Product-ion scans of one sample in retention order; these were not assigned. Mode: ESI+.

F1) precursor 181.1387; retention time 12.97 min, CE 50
<peaks>
74.078: 1000
61.059: 380
181.139: 239
121.087: 220
135.114: 100
164.112: 51
76.094: 46
</peaks>

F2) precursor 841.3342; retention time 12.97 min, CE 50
<peaks>
1984.016: 1000
965.752: 996
1015.084: 855
</peaks>

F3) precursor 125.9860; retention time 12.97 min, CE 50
<peaks>
84.959: 1000
108.045: 898
72.024: 539
114.026: 505
</peaks>

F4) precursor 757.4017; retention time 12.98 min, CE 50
<peaks>
110.072: 1000
84.081: 858
86.096: 565
120.081: 362
486.709: 345
138.181: 318
129.084: 309
467.305: 309
96.980: 295
</peaks>

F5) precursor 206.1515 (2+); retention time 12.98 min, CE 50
<peaks>
206.152: 1000
84.081: 585
58.065: 550
81.761: 295
248.364: 284
295.781: 279
102.936: 273
180.172: 271
84.243: 263
281.178: 251
</peaks>

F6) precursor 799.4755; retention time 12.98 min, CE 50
<peaks>
110.071: 1000
84.081: 487
86.096: 331
604.250: 282
222.108: 269
129.103: 261
</peaks>

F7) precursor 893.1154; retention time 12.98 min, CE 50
<peaks>
110.072: 1000
103.054: 239
225.480: 229
100.893: 229
225.454: 218
244.698: 196
</peaks>

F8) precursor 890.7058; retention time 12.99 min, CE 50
<peaks>
654.348: 1000
888.067: 870
866.324: 799
444.995: 661
</peaks>

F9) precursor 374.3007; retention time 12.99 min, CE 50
<peaks>
162.658: 1000
222.239: 917
153.106: 899
56.926: 833
</peaks>

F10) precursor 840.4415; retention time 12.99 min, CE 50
<peaks>
110.072: 1000
424.158: 327
496.415: 297
129.381: 281
326.541: 276
</peaks>

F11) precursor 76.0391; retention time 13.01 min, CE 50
<peaks>
76.040: 1000
65.152: 604
</peaks>

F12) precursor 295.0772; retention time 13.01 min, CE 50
<peaks>
179.090: 1000
105.031: 717
76.956: 716
290.731: 645
</peaks>

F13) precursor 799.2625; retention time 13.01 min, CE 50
<peaks>
110.071: 1000
86.096: 583
84.080: 570
271.077: 318
</peaks>

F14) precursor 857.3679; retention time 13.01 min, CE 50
<peaks>
129.102: 1000
110.071: 718
700.988: 577
658.811: 480
</peaks>

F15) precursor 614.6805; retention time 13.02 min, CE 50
<peaks>
72.081: 1000
129.102: 937
84.081: 920
70.065: 858
86.097: 493
365.668: 376
125.093: 322
416.440: 313
132.034: 312
341.059: 312
</peaks>

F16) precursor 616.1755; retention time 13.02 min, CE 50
<peaks>
616.175: 1000
498.148: 631
557.161: 536
497.144: 413
522.934: 108
534.640: 106
395.393: 98
439.386: 96
</peaks>

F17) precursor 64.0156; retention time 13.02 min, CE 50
<peaks>
41.276: 1000
50.922: 985
52.939: 985
51.864: 967
42.274: 940
48.212: 930
52.965: 919
40.079: 904
50.775: 902
40.459: 891
</peaks>

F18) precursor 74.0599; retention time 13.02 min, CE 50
<peaks>
46.065: 1000
74.060: 98
</peaks>

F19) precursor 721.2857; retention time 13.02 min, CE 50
<peaks>
110.071: 1000
299.838: 857
314.933: 627
153.197: 561
</peaks>

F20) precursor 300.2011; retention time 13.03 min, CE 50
<peaks>
228.420: 1000
148.217: 706
97.452: 624
75.662: 575
194.609: 574
285.131: 533
</peaks>

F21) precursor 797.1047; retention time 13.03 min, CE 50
<peaks>
2263.520: 1000
827.135: 789
1698.848: 726
</peaks>

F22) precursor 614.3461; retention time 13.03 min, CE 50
<peaks>
84.081: 1000
70.065: 856
129.102: 518
86.096: 508
72.081: 483
94.028: 388
</peaks>

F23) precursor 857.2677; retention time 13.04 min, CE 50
<peaks>
459.993: 1000
737.568: 945
810.313: 891
536.183: 831
559.201: 820
732.026: 808
637.205: 784
663.810: 784
436.352: 778
847.083: 775
</peaks>

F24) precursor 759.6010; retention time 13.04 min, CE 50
<peaks>
110.072: 1000
183.205: 880
94.125: 817
85.142: 793
</peaks>

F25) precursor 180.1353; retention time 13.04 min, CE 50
<peaks>
73.075: 1000
61.059: 442
180.136: 426
74.079: 371
134.111: 290
120.083: 225
</peaks>

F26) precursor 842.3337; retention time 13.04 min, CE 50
<peaks>
110.071: 1000
700.914: 554
120.081: 503
386.909: 492
89.995: 492
322.714: 467
263.897: 452
282.013: 452
110.862: 419
</peaks>

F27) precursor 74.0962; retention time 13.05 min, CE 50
<peaks>
74.096: 1000
46.065: 96
</peaks>

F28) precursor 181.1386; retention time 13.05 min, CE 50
<peaks>
74.078: 1000
61.059: 374
121.087: 219
181.139: 214
135.114: 104
164.112: 44
</peaks>

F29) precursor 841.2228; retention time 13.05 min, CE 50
<peaks>
841.219: 1000
471.785: 660
794.556: 619
772.445: 594
</peaks>

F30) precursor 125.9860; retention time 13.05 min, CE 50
<peaks>
108.044: 1000
84.960: 750
117.554: 589
85.724: 544
62.854: 527
108.712: 524
40.737: 511
</peaks>

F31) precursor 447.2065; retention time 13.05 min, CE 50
<peaks>
175.120: 1000
185.947: 886
69.987: 767
112.103: 679
420.073: 677
</peaks>

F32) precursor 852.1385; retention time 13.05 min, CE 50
<peaks>
110.071: 1000
299.467: 269
106.578: 260
141.103: 249
</peaks>

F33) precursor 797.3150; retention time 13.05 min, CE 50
<peaks>
756.943: 1000
621.730: 971
417.740: 965
401.682: 852
482.997: 844
549.208: 822
441.375: 769
764.999: 766
537.650: 758
647.819: 749
</peaks>

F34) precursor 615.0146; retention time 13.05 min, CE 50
<peaks>
84.081: 1000
72.081: 889
70.065: 537
129.102: 496
283.723: 414
245.031: 356
571.575: 334
217.958: 308
129.998: 284
</peaks>

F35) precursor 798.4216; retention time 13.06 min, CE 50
<peaks>
324.091: 1000
404.200: 969
341.984: 968
84.081: 945
433.391: 932
428.284: 860
148.070: 792
</peaks>

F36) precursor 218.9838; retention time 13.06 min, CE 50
<peaks>
57.038: 1000
177.957: 894
60.771: 810
52.843: 785
104.289: 779
</peaks>

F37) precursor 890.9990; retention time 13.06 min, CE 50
<peaks>
813.159: 1000
447.244: 801
</peaks>

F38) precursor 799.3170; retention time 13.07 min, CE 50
<peaks>
84.081: 1000
110.072: 876
86.096: 449
129.103: 358
172.214: 355
132.822: 316
</peaks>

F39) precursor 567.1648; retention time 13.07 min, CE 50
<peaks>
197.102: 1000
82.427: 761
247.349: 751
135.546: 728
94.201: 717
80.367: 704
62.201: 702
89.025: 693
82.281: 687
180.593: 682
</peaks>

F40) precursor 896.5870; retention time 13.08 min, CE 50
<peaks>
110.071: 1000
129.103: 494
120.081: 290
119.766: 186
100.372: 168
</peaks>

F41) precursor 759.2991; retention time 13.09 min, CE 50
<peaks>
94.741: 1000
110.071: 1000
738.842: 828
149.400: 804
259.691: 752
142.947: 695
</peaks>

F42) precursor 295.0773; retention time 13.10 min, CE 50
<peaks>
74.899: 1000
197.103: 984
136.967: 945
118.905: 843
75.016: 821
246.723: 737
</peaks>

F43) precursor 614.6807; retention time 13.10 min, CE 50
<peaks>
72.081: 1000
84.081: 744
70.065: 662
129.102: 393
86.097: 366
127.845: 324
265.730: 307
402.267: 271
</peaks>

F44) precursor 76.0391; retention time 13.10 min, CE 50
<peaks>
76.039: 1000
70.658: 369
59.015: 323
71.840: 296
</peaks>

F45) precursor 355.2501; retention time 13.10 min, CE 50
<peaks>
258.378: 1000
70.209: 838
197.908: 834
</peaks>

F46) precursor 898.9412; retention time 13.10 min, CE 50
<peaks>
110.071: 1000
581.761: 708
424.344: 694
110.115: 625
388.142: 599
</peaks>

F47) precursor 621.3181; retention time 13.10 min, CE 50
<peaks>
175.119: 1000
95.224: 738
228.427: 610
113.726: 548
209.240: 541
529.060: 514
98.555: 513
175.515: 506
</peaks>

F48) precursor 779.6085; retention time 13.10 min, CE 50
<peaks>
427.786: 1000
</peaks>

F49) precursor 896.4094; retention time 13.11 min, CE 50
<peaks>
110.071: 1000
129.102: 358
120.081: 222
466.096: 122
</peaks>

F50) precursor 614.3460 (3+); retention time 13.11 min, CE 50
<peaks>
743.417: 1000
405.617: 881
223.218: 808
180.070: 746
</peaks>

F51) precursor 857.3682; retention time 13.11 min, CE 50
<peaks>
110.071: 1000
129.102: 1000
710.023: 611
215.136: 554
766.779: 494
</peaks>

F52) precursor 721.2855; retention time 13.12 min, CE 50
<peaks>
110.072: 1000
82.169: 756
97.078: 738
176.304: 725
228.415: 689
</peaks>

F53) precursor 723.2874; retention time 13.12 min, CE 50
<peaks>
96.364: 1000
228.415: 985
484.640: 890
280.669: 817
</peaks>

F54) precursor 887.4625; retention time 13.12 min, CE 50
<peaks>
112.889: 1000
539.831: 999
606.695: 977
258.001: 945
455.941: 910
239.763: 899
848.564: 898
310.109: 897
190.828: 891
821.017: 886
</peaks>

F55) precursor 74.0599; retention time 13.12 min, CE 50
<peaks>
46.065: 1000
74.060: 75
</peaks>

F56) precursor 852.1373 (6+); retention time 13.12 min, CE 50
<peaks>
1282.871: 1000
431.117: 950
</peaks>

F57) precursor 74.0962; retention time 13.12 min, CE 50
<peaks>
74.096: 1000
46.065: 104
</peaks>

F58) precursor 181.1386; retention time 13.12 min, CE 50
<peaks>
74.078: 1000
61.059: 353
121.087: 237
181.139: 227
135.114: 115
76.094: 59
164.113: 48
</peaks>

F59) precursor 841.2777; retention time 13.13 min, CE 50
<peaks>
654.353: 1000
593.543: 703
</peaks>

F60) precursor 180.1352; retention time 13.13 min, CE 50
<peaks>
73.076: 1000
61.059: 555
180.135: 405
95.939: 348
120.084: 330
74.079: 321
</peaks>

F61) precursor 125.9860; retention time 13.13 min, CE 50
<peaks>
108.045: 1000
53.404: 400
</peaks>

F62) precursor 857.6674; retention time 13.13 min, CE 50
<peaks>
445.540: 1000
786.691: 957
484.565: 929
508.898: 882
718.431: 880
482.815: 878
696.393: 868
513.566: 866
624.325: 850
639.422: 841
</peaks>

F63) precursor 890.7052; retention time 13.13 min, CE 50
<peaks>
526.447: 1000
654.356: 958
581.408: 776
511.898: 766
</peaks>

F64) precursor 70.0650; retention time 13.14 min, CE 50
<peaks>
70.065: 1000
46.683: 62
</peaks>

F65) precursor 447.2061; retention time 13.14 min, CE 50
<peaks>
53.199: 1000
175.120: 906
175.534: 734
352.119: 706
71.133: 705
62.501: 693
</peaks>

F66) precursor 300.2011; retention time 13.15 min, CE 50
<peaks>
131.600: 1000
53.021: 980
230.276: 929
100.662: 918
110.817: 909
120.122: 908
98.714: 890
187.670: 830
127.811: 828
61.663: 817
</peaks>

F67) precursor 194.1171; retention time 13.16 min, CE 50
<peaks>
135.044: 1000
194.117: 472
58.065: 293
107.049: 245
</peaks>

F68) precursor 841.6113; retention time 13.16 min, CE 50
<peaks>
767.455: 1000
654.360: 961
637.306: 869
620.019: 815
671.885: 732
</peaks>

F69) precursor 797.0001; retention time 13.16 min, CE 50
<peaks>
607.105: 1000
424.333: 954
588.601: 908
449.166: 882
469.556: 878
783.839: 873
502.476: 871
704.964: 865
677.361: 846
744.101: 846
</peaks>

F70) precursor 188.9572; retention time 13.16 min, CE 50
<peaks>
106.905: 1000
79.495: 407
58.129: 351
57.202: 349
97.176: 337
</peaks>

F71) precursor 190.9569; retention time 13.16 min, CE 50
<peaks>
108.904: 1000
177.406: 422
153.882: 404
</peaks>

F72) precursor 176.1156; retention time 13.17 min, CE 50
<peaks>
71.068: 1000
70.065: 729
60.055: 468
117.074: 234
61.053: 130
159.096: 98
94.939: 98
61.059: 83
136.000: 81
</peaks>

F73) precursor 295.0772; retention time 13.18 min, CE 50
<peaks>
75.617: 1000
156.072: 991
134.079: 935
56.101: 917
</peaks>

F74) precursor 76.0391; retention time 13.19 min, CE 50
<peaks>
76.039: 1000
61.557: 378
42.863: 311
43.658: 300
62.446: 298
</peaks>

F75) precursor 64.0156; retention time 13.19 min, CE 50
<peaks>
51.397: 1000
50.571: 954
44.166: 891
42.253: 843
</peaks>

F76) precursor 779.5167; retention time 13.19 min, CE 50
<peaks>
439.357: 1000
</peaks>

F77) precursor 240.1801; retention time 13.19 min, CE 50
<peaks>
52.459: 1000
73.611: 907
98.420: 835
78.692: 814
</peaks>

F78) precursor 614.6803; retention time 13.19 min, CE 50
<peaks>
84.080: 1000
70.065: 914
230.266: 723
72.081: 701
531.217: 693
228.794: 689
74.949: 647
</peaks>

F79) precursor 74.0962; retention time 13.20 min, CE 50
<peaks>
74.096: 1000
46.065: 117
</peaks>

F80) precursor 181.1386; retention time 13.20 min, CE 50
<peaks>
74.078: 1000
61.059: 367
181.140: 248
121.088: 176
111.926: 121
91.121: 120
</peaks>

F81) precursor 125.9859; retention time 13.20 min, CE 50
<peaks>
108.044: 1000
44.903: 404
92.859: 367
</peaks>

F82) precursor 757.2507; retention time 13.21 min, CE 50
<peaks>
567.704: 1000
</peaks>

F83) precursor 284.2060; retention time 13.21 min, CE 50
<peaks>
155.992: 1000
58.009: 921
73.202: 879
86.829: 793
140.747: 787
</peaks>

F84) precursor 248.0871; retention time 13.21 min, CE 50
<peaks>
231.015: 1000
133.061: 963
141.529: 946
72.836: 917
118.764: 859
226.044: 854
</peaks>

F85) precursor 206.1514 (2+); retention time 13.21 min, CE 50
<peaks>
206.152: 1000
84.081: 385
93.633: 349
81.642: 307
51.013: 280
75.580: 255
</peaks>

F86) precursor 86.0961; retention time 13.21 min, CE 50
<peaks>
86.097: 1000
68.525: 279
</peaks>

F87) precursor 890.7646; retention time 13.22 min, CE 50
<peaks>
654.354: 1000
767.443: 927
726.367: 799
523.240: 769
</peaks>

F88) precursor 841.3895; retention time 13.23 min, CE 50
<peaks>
806.426: 1000
</peaks>

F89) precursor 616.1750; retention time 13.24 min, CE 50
<peaks>
616.175: 1000
498.149: 782
557.160: 780
497.142: 435
597.416: 120
243.946: 111
161.030: 102
</peaks>

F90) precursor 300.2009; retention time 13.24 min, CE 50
<peaks>
210.018: 1000
83.882: 911
99.943: 864
200.849: 853
</peaks>

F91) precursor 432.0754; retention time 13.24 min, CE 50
<peaks>
112.050: 1000
272.018: 731
78.931: 636
242.975: 601
</peaks>

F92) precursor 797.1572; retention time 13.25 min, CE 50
<peaks>
493.832: 1000
423.428: 976
526.410: 939
632.443: 919
564.289: 824
631.871: 810
742.801: 801
676.368: 799
722.344: 784
487.548: 761
</peaks>

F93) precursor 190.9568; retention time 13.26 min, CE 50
<peaks>
108.904: 1000
58.472: 363
149.931: 347
120.955: 329
71.523: 326
94.524: 323
180.291: 309
</peaks>

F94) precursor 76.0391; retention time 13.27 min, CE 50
<peaks>
76.039: 1000
59.362: 886
58.291: 877
</peaks>

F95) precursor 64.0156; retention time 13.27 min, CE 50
<peaks>
44.837: 1000
</peaks>

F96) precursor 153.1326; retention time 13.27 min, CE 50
<peaks>
89.097: 1000
136.106: 199
60.995: 81
43.946: 75
</peaks>

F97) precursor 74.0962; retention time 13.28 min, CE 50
<peaks>
74.096: 1000
46.065: 106
</peaks>

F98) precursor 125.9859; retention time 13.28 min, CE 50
<peaks>
108.045: 1000
113.483: 319
54.556: 303
40.213: 298
76.306: 284
106.350: 282
55.500: 278
</peaks>

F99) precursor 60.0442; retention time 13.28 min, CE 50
<peaks>
60.044: 1000
43.018: 316
42.034: 16
</peaks>

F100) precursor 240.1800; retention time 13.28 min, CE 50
<peaks>
79.426: 1000
85.432: 853
76.148: 831
121.297: 749
155.720: 748
111.706: 747
53.928: 734
</peaks>

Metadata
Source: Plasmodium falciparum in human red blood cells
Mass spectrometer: Thermo Orbitrap Exploris 240
Sample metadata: time: 12 h; health: infected; strain: PfD7-GFP; material: red blood cells; treatment: vehicle (DMSO); chromatography: HILIC; Atlantis Premier BEH Z-HILIC (100 x 2.1mm, 1.7um)
Study: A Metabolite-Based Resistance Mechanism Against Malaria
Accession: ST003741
